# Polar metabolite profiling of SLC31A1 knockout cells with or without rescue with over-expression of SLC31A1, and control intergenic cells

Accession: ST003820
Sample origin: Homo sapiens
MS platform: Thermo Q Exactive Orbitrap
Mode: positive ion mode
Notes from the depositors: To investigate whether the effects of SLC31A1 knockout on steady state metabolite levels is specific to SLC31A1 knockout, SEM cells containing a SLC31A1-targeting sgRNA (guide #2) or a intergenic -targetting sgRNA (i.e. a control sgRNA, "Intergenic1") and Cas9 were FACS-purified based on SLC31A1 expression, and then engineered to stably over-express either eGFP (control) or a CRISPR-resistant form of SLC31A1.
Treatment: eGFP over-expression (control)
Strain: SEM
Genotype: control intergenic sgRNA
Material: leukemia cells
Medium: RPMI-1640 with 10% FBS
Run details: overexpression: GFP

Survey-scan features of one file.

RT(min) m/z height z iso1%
0.80 225.134 9.5e5 - -
0.80 209.140 9.5e5 - -
0.80 235.119 9.5e5 - -
0.80 289.141 9.4e5 - -
0.80 194.092 9.1e5 - -
0.80 151.087 8.9e5 - -
0.80 204.088 8.8e5 - -
0.80 227.114 8.8e5 - -
0.80 252.145 8.7e5 - -
0.80 265.141 8.7e5 - -
0.80 264.145 8.6e5 - -
0.80 213.098 8.4e5 - -
0.80 237.134 8.3e5 - -
0.80 255.135 8.3e5 - -
0.80 155.081 8.2e5 - -
0.80 271.130 8.2e5 - -
0.80 236.150 8.2e5 - -
0.80 210.098 8.0e5 - -
0.80 221.140 7.9e5 - -
0.80 230.103 7.9e5 - -
0.80 251.125 7.9e5 - -
0.80 171.087 7.9e5 - -
0.80 160.087 7.8e5 - -
0.80 263.161 7.7e5 - -
0.80 254.124 7.7e5 - -
0.80 288.157 7.7e5 - -
0.80 263.125 7.6e5 - -
0.80 266.125 7.6e5 - -
0.80 241.119 7.6e5 - -
0.80 203.093 7.5e5 - -
0.80 285.146 7.4e5 - -
0.80 279.156 7.4e5 - -
0.80 180.077 7.4e5 - -
0.80 300.157 7.3e5 - -
0.80 198.098 7.2e5 - -
0.80 176.082 7.2e5 - -
0.80 253.140 7.0e5 - -
0.80 287.161 7.0e5 - -
0.80 274.141 7.0e5 - -
0.80 248.150 6.9e5 - -
0.80 260.125 6.9e5 - -
0.80 186.124 6.8e5 - -
0.80 268.140 6.7e5 - -
0.80 166.061 6.6e5 - -
0.80 249.109 6.6e5 - -
0.80 304.151 6.6e5 - -
0.80 258.135 6.6e5 - -
0.80 280.140 6.6e5 - -
0.80 198.124 6.5e5 - -
0.80 275.161 6.5e5 - -
0.80 240.145 6.5e5 - -
0.80 153.066 6.5e5 - -
0.80 181.072 6.4e5 - -
0.80 252.109 6.4e5 - -
0.80 149.071 6.4e5 - -
0.80 241.129 6.4e5 - -
0.80 219.099 6.3e5 - -
0.80 169.072 6.2e5 - -
0.80 303.156 6.2e5 - -
0.80 192.113 6.2e5 - -
0.80 189.077 6.2e5 - -
0.80 257.151 6.1e5 - -
0.80 146.092 6.1e5 - -
0.80 200.103 6.1e5 - -
0.80 203.129 6.1e5 - -
0.80 257.114 6.1e5 - -
0.80 286.141 6.1e5 - -
0.80 298.141 6.1e5 - -
0.80 276.157 6.0e5 - -
0.80 162.066 6.0e5 - -
0.80 231.124 6.0e5 - -
0.80 318.167 5.9e5 - -
0.80 208.108 5.9e5 - -
0.80 278.125 5.9e5 - -
0.80 302.172 5.9e5 - -
0.80 233.103 5.8e5 - -
0.80 190.097 5.8e5 - -
0.80 169.097 5.7e5 - -
0.80 260.114 5.7e5 - -
0.80 173.103 5.5e5 - -
0.80 293.135 5.4e5 - -
0.80 219.087 5.3e5 - -
0.80 295.151 5.3e5 - -
0.80 261.109 5.2e5 - -
0.80 307.151 5.1e5 - -
0.80 251.114 5.0e5 - -
0.80 314.172 5.0e5 - -
0.80 237.109 5.0e5 - -
0.80 274.130 5.0e5 - -
0.80 225.098 4.9e5 - -
0.80 133.076 4.8e5 - -
0.80 194.129 4.7e5 - -
0.80 284.162 4.7e5 - -
0.80 302.136 4.7e5 - -
0.80 247.119 4.6e5 - -
0.80 282.146 4.5e5 - -
0.80 215.114 4.4e5 - -
0.80 187.119 4.4e5 - -
0.80 174.102 4.4e5 - -
0.80 281.135 4.3e5 - -
